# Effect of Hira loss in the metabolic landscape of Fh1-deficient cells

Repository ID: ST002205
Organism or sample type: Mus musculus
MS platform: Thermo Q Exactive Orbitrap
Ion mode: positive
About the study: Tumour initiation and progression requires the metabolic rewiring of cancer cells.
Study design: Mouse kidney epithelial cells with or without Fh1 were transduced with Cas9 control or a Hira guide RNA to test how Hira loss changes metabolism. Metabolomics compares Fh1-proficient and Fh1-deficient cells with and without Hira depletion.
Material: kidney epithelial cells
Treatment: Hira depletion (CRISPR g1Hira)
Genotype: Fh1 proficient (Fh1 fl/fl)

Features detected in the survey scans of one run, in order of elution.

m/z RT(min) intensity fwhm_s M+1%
126.103 5.06 2.4e5 43 -
154.086 5.06 2.2e5 7 -
210.134 5.06 2.2e5 27 -
79.021 5.08 2.4e6 12 -
157.061 5.08 6.5e5 29 -
228.097 5.08 6.2e5 29 -
261.159 5.08 2.7e5 83 -
134.081 5.08 2.6e5 20 -
129.102 5.12 1.3e6 18 -
136.062 5.12 3.6e5 50 -
284.196 5.12 2.7e5 20 -
405.199 5.14 4.2e5 54 -
344.034 5.14 3.7e5 70 -
185.092 5.14 3.0e5 50 -
250.988 5.14 2.3e5 22 -
188.092 5.14 2.3e5 32 -
425.177 5.16 3.7e5 54 -
455.180 5.18 1.1e6 15 19
112.050 5.18 7.1e5 16 -
182.048 5.18 5.2e5 20 -
486.280 5.18 3.8e5 46 -
172.097 5.18 2.9e5 34 -
88.076 5.19 1.7e6 7 -
205.118 5.19 1.2e6 19 11
204.134 5.19 5.9e5 26 -
346.031 5.19 4.0e5 57 -
174.992 5.19 2.3e5 44 -
265.165 5.19 2.2e5 26 -
316.161 5.19 2.1e5 34 -
360.047 5.19 2.1e5 19 -
72.081 5.21 2.0e6 8 -
99.055 5.21 3.0e5 51 -
271.165 5.21 2.4e5 29 -
206.140 5.23 2.5e5 46 -
98.983 5.25 4.7e5 32 -
188.958 5.25 4.6e5 56 -
323.174 5.25 4.2e5 78 -
285.180 5.25 3.7e5 13 -
331.201 5.25 3.2e5 50 -
126.055 5.27 5.5e5 63 -
